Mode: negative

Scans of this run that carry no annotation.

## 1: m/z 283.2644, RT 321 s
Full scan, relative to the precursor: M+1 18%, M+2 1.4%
84.0256 21
86.0234 32
99.9260 50
110.0616 22
112.0391 47
113.0857 20
116.9264 36
125.0595 35
125.8425 20
126.0554 52
126.9046 453
138.0302 32
138.9443 44
141.9307 23
147.1565 19
166.0980 59
180.0287 29
180.9460 27
181.1588 47
183.1759 44
184.0396 38
184.2152 22
213.8034 20
225.1486 25
225.1603 33
226.0303 35
226.9385 50
227.1690 63
238.0525 57
239.0460 60
241.9474 26
265.2935 28
267.9626 30
273.8879 19
279.2477 22
283.2639 999

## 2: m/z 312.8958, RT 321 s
126.9048 999
172.0196 21
173.9992 21
199.0305 53
227.0620 57
229.0411 33
271.0512 227

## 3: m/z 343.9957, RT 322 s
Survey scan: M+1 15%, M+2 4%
100.9330 84
107.9408 79
119.0482 63
121.0303 64
147.0446 87
156.0844 88
156.9806 65
157.9781 106
158.9725 69
164.0738 78
164.9793 74
169.0366 96
179.0499 70
183.9921 88
184.9408 353
185.9492 155
194.9324 65
200.9736 208
202.0212 82
212.0270 589
212.9748 64
213.0229 120
216.0287 82
226.9753 165
227.9816 443
242.0507 81
253.8947 80
254.0465 62
256.0160 999
257.0078 104
271.8500 66
283.2649 814
284.2721 84
288.7890 85
300.0050 85
317.9688 60

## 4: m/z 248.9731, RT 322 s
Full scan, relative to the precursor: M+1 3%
98.9468 13
108.0850 11
110.0353 22
117.0442 30
118.9607 33
120.9746 31
121.0284 43
122.0337 32
126.9064 56
131.0361 24
135.0446 32
137.0547 22
143.0951 11
145.1786 14
149.8863 11
151.0197 13
155.1556 14
163.9285 13
164.0179 21
165.9824 34
169.0276 32
175.0259 12
184.0541 17
184.9965 40
191.1076 40
193.0006 18
197.7630 13
198.9009 33
206.8573 14
210.0742 10
211.0374 32
211.1712 11
221.8636 9
226.2813 13
248.9732 999

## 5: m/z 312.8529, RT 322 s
126.9047 999
173.9990 28
199.0304 32
227.0619 47
271.0516 227

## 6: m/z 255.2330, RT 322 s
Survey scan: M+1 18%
79.9563 82
94.0899 24
96.0547 43
99.9249 164
103.0413 94
105.9350 25
113.0591 111
116.9851 20
121.9705 21
123.0083 65
133.0632 57
145.0782 68
153.0143 23
154.9589 94
155.1083 55
176.0627 19
178.1662 21
180.9937 33
183.1755 54
183.7877 29
186.9268 19
204.9084 48
212.2472 21
215.0467 107
215.9667 27
219.8782 18
227.0480 39
236.7300 24
240.0720 41
250.0592 33
255.2319 999

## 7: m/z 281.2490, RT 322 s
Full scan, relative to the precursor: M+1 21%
71.0516 67
107.0506 81
108.9246 42
112.0121 60
116.9280 61
118.0283 72
126.9044 551
127.9614 75
128.9259 40
129.0020 31
142.9242 174
142.9833 32
143.1244 45
149.0260 49
149.9971 47
150.0742 48
164.8871 32
170.0311 76
178.9141 58
204.9666 50
205.0110 67
205.1558 64
210.1050 55
213.2079 92
239.0704 41
242.0824 66
265.0785 58
265.9837 30
267.2052 90
267.7110 24
268.2060 32
269.8077 35
271.2405 32
281.2487 999

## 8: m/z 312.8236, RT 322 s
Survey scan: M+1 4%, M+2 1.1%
126.9046 999
199.0298 32
227.0610 38
229.0401 20
271.0518 135

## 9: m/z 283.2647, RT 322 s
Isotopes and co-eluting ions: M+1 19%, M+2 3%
71.9210 20
78.9590 21
80.0517 12
86.8627 15
90.0341 11
99.9246 19
102.9626 14
106.1232 13
116.9289 57
124.0057 26
126.9051 387
136.0399 35
154.0759 14
161.9239 19
166.0945 41
167.0435 16
168.0650 20
170.0532 21
180.0313 40
184.9004 13
196.0914 11
206.8653 31
213.7481 15
213.8958 13
215.0785 15
227.1988 36
228.2085 21
241.1551 14
242.8551 18
243.1852 17
247.9274 38
254.8453 12
255.0736 27
267.1976 55
268.1911 16
283.2659 999

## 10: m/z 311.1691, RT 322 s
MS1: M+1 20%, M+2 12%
126.9047 999
183.0118 27
199.0304 43
227.0610 59
229.0408 23
271.0522 156
311.1688 96

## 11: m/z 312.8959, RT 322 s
126.9045 999
199.0291 27
227.0611 48
229.0410 28
271.0516 190

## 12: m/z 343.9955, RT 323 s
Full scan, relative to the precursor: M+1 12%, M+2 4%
107.0362 165
126.9047 103
143.0514 181
153.8704 103
155.1099 102
156.9470 141
156.9814 187
175.0290 119
178.9505 139
181.0506 153
183.9961 306
184.9424 309
185.9492 252
193.1220 97
196.0540 216
200.9725 412
201.9720 106
212.0259 999
213.0271 99
226.9762 418
227.9840 623
231.0272 118
241.0487 94
251.1144 116
256.0155 992
257.0162 156
266.8685 102
271.9751 124
278.9758 119
283.2627 242
284.2717 215
285.2459 131
300.0064 559
301.0109 114
303.2324 106
343.9977 342

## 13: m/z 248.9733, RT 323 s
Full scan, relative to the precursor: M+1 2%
87.0547 23
90.8992 11
95.0498 28
102.0374 22
103.0004 18
103.9298 12
105.0213 17
105.1032 12
111.8632 8
120.0490 13
123.9161 9
125.9861 8
127.1647 12
134.0241 30
134.1484 12
136.0392 17
136.9232 9
138.1181 9
139.8962 10
143.8631 12
145.0433 21
158.8728 16
160.8916 20
162.0377 9
191.9757 9
196.9171 26
198.1772 10
204.0331 16
215.9448 8
241.2465 12
248.9729 999

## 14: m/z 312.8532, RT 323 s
126.9046 999
173.9986 28
199.0303 75
227.0619 58
229.0400 28
271.0512 203

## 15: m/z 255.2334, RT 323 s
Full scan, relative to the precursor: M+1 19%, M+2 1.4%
73.9328 23
80.0506 23
98.9565 19
99.9262 241
101.9909 25
108.9208 31
111.0059 32
111.0432 57
112.0124 18
112.9916 46
117.1351 23
119.9471 42
124.0415 38
126.9051 20
136.9518 38
139.1075 21
141.9198 23
145.0397 62
154.9411 31
154.9566 46
156.1060 53
165.0318 25
170.1465 41
178.8894 66
196.9313 30
197.0068 43
198.0972 41
200.8631 93
201.7911 23
204.9075 49
212.0338 66
213.0329 31
232.8819 30
238.9784 43
252.0348 16
255.2328 999

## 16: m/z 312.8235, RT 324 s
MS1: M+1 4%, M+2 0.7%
126.9046 999
173.9983 31
199.0299 68
227.0613 66
229.0409 25
271.0518 243
272.0551 36

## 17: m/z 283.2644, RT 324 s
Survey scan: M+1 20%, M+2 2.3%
76.0206 17
84.9505 12
93.0283 45
100.0398 47
100.9315 60
101.9325 52
107.0290 29
120.0207 42
126.9045 436
127.1469 34
141.0173 33
142.0319 20
177.8949 27
179.0973 31
180.9220 38
180.9957 63
181.2005 50
190.9439 22
193.0687 15
200.8491 32
212.1190 12
212.2081 20
216.2526 22
223.1223 18
225.1458 15
225.1834 88
227.2044 41
238.0853 14
242.0017 72
255.0058 67
259.0154 13
260.0632 42
265.2510 62
283.2648 999

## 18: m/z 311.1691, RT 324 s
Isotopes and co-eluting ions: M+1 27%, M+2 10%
126.9046 999
183.0125 28
199.0302 35
227.0619 32
229.0407 22
271.0518 138
311.1685 83

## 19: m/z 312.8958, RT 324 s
126.9045 999
172.0188 28
173.9973 23
199.0301 63
227.0619 79
229.0404 39
271.0516 272
272.0546 32

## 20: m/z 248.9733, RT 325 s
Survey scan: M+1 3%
94.0292 76
99.9255 44
100.9311 51
109.9337 84
121.0180 47
125.9212 34
134.0237 77
138.8180 26
138.9864 49
145.9820 43
162.0216 62
162.9695 56
163.0191 35
163.9846 50
173.8709 21
181.0531 23
182.0532 16
182.8969 38
183.1746 43
191.0213 34
191.0690 42
192.9339 21
194.9040 32
211.8144 40
211.9074 21
212.0123 17
218.7572 27
227.7463 26
248.9728 999

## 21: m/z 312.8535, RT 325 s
126.9046 999
199.0300 42
227.0615 62
229.0405 32
271.0522 209
272.0556 21

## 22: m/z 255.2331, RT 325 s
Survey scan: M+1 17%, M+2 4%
93.8949 15
97.0630 31
97.9311 33
99.9257 126
101.0223 65
106.9710 24
110.0591 52
115.0682 28
118.9331 25
122.0603 60
125.0605 27
126.9045 27
135.9118 54
140.9222 15
164.0812 43
164.9801 29
193.1282 22
195.0181 36
210.9730 34
211.2022 52
223.8450 30
228.0332 50
229.0294 60
245.2787 17
255.2349 999

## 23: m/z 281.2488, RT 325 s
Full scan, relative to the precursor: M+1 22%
99.9252 55
112.0404 70
116.9277 189
117.9273 38
124.0396 52
126.0629 31
126.9054 790
127.8781 34
132.9573 29
137.9705 57
138.0971 32
142.9299 31
153.1284 34
159.9658 40
160.0041 46
160.9740 43
161.9018 47
179.0511 49
179.0960 52
179.9931 78
195.0134 45
198.9085 51
200.0536 34
204.8706 46
207.1736 52
220.8629 28
223.2054 56
225.0238 49
229.0254 77
237.9782 27
238.0563 73
239.0335 30
239.2423 44
252.0333 36
271.7855 43
281.2489 999

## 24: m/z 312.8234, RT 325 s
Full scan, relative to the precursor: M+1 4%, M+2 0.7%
126.9047 999
173.9986 21
199.0310 42
227.0615 50
229.0409 25
271.0514 192
272.0537 23

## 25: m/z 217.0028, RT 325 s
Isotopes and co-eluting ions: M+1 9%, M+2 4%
71.0492 140
78.9602 126
99.9248 211
100.9325 332
108.0561 106
109.1450 60
112.0409 131
113.8704 62
116.9284 999
117.9280 541
117.9785 171
118.9942 325
121.8535 176
124.0405 160
131.0499 240
134.0238 151
134.0432 155
142.9239 341
146.0519 155
161.0027 154
174.9933 187
180.0104 147
186.8513 199
199.8510 262
200.1614 176
202.1132 105
204.8381 85
209.1297 111
213.9284 74
214.0933 75

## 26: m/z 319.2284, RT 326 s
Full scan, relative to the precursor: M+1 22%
79.0178 74
79.9571 215
80.9644 999
87.1206 102
96.9606 175
100.9098 171
101.0228 265
105.0165 231
111.0074 211
116.9269 198
117.0782 78
123.0545 215
125.0957 478
134.0612 246
134.9117 80
134.9763 234
141.0163 237
142.1781 100
147.0305 100
152.9797 140
167.9219 190
178.0841 260
189.8371 106
203.1765 183
238.2579 111
250.8898 75
258.8876 166
261.2287 99
273.3223 257
273.9798 86
283.7418 86
291.0410 182
302.0336 107
312.0108 75
312.1318 136
313.2972 111

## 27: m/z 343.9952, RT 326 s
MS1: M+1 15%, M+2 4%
93.0318 153
96.9739 115
107.0354 120
112.9551 255
131.0856 134
134.0253 126
135.9129 126
141.9580 327
153.0307 142
156.9842 370
168.9827 157
176.9739 145
184.9399 257
185.9511 525
199.9669 124
199.9870 112
200.9737 293
203.9689 152
212.0249 767
212.0709 121
213.9718 141
215.0083 115
215.9935 152
225.2570 117
226.9722 230
227.9857 524
228.9834 157
240.0466 176
241.9998 211
256.0134 999
258.3221 165
272.0178 145
283.2657 607
312.0558 141
317.2479 139
343.9984 170

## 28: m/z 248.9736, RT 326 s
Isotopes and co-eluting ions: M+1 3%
86.0016 21
96.9906 45
103.0858 35
108.9692 41
118.0403 17
120.9722 28
121.0280 64
131.0523 24
162.8929 33
175.1915 37
176.9465 16
178.0499 20
182.0338 45
204.8572 26
205.1546 44
209.9085 17
214.8858 24
216.9190 41
228.9795 16
232.9933 14
247.0332 20
248.9730 999

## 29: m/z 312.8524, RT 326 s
126.9046 999
172.0188 28
173.9991 28
199.0306 33
227.0618 67
229.0409 39
271.0517 229
272.0553 26

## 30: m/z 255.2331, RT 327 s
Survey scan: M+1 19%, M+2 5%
71.0350 63
78.9562 74
79.9570 128
99.9263 258
100.9302 70
126.8527 28
136.9501 79
140.9422 72
150.0041 27
150.9375 79
154.9587 147
155.8806 26
155.9634 37
156.1151 44
158.0371 70
166.0286 54
166.9350 41
169.8830 42
176.8994 94
194.9240 104
198.0467 24
198.8489 39
199.8540 63
199.9535 27
200.8630 94
204.0462 32
205.7679 33
227.0118 40
236.2286 36
250.0739 39
255.2339 999

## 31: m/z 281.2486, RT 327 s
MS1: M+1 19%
99.0429 55
116.9273 54
118.9235 60
119.0121 41
120.9762 38
121.0304 41
126.9043 576
135.0471 57
136.9712 51
136.9985 46
137.0801 51
149.0938 70
161.0454 61
163.0221 60
178.1341 52
179.9125 51
186.1205 40
187.9070 47
193.9947 54
197.0497 50
200.9443 49
220.0929 33
222.0417 49
223.2075 68
223.8629 40
226.0340 89
229.9604 38
237.1473 69
237.9558 87
238.0502 212
238.9653 40
244.9134 42
263.9768 40
266.0918 50
269.1474 32
281.2480 999

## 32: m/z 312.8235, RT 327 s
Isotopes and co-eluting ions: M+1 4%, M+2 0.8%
126.9046 999
173.9970 20
199.0299 45
227.0617 43
229.0410 35
271.0515 223
272.0540 23

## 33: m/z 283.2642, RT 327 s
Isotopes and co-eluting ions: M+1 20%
96.9603 30
96.9901 35
109.0038 42
109.0505 31
112.0019 32
113.0447 13
116.9285 77
125.0244 26
126.9049 474
149.0392 18
149.0598 31
156.9152 13
160.0153 37
182.0260 14
183.0027 35
184.1710 13
187.0121 51
193.2049 27
197.0731 21
199.8379 24
212.1183 31
212.2012 38
223.0218 25
225.1876 65
237.1114 29
245.1157 17
256.9382 15
269.0253 20
283.2641 999

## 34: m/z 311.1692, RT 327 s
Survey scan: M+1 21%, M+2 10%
126.9046 999
183.0116 28
227.0615 48
271.0515 124
311.1692 122

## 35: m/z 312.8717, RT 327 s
126.9047 999
126.9691 20
172.0187 22
173.9991 41
199.0304 52
227.0615 75
229.0422 28
271.0516 205
272.0548 39

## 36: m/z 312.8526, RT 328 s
126.9046 999
172.0199 23
173.9988 25
199.0306 59
227.0607 61
229.0416 31
255.2336 24
271.0516 216
272.0557 29

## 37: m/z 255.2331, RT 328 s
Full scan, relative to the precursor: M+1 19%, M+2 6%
71.0485 56
81.9515 61
99.9253 436
116.9282 72
125.0588 65
136.0394 47
136.0777 72
139.8279 20
143.8949 24
154.8680 27
155.8164 22
156.9504 54
160.0069 68
161.9009 39
161.9484 52
161.9821 81
185.0610 62
186.8975 52
187.0088 53
197.0269 32
202.8281 21
205.9416 22
207.9443 27
211.2027 48
241.9408 20
245.0915 39
255.2325 999

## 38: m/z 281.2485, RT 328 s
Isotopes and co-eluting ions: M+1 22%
100.1233 21
113.0230 31
116.9280 137
116.9842 45
117.9305 52
122.0250 32
123.0279 19
126.9046 798
136.9506 84
137.0305 23
139.0943 20
146.9050 17
150.0549 46
161.9057 54
164.9842 43
175.9824 42
181.1597 50
183.0858 23
185.8962 26
194.9346 18
195.0328 67
196.8674 83
204.9086 31
206.9956 47
211.0140 58
218.0547 48
221.0436 59
225.1865 66
228.0972 31
237.9910 66
241.0683 36
247.1494 18
268.1576 52
268.8325 18
279.0116 38
281.2488 999

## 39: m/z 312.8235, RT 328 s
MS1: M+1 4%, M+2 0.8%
126.9047 999
184.0172 32
199.0303 48
227.0621 44
229.0411 40
271.0513 190

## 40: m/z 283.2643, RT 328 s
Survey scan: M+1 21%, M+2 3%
81.1048 23
83.0265 25
88.0713 20
99.0097 49
101.0245 18
114.9357 73
116.9284 24
126.9044 539
128.0349 26
137.0100 19
137.1087 13
146.0627 18
152.1921 25
154.0633 16
165.1126 19
168.9671 49
183.1719 29
184.0229 38
184.0392 18
199.9570 13
200.0523 51
208.7773 13
210.0397 29
211.0434 28
211.2082 53
238.1475 19
241.0620 42
242.0151 24
243.8477 34
254.9132 23
265.2558 57
283.2656 999
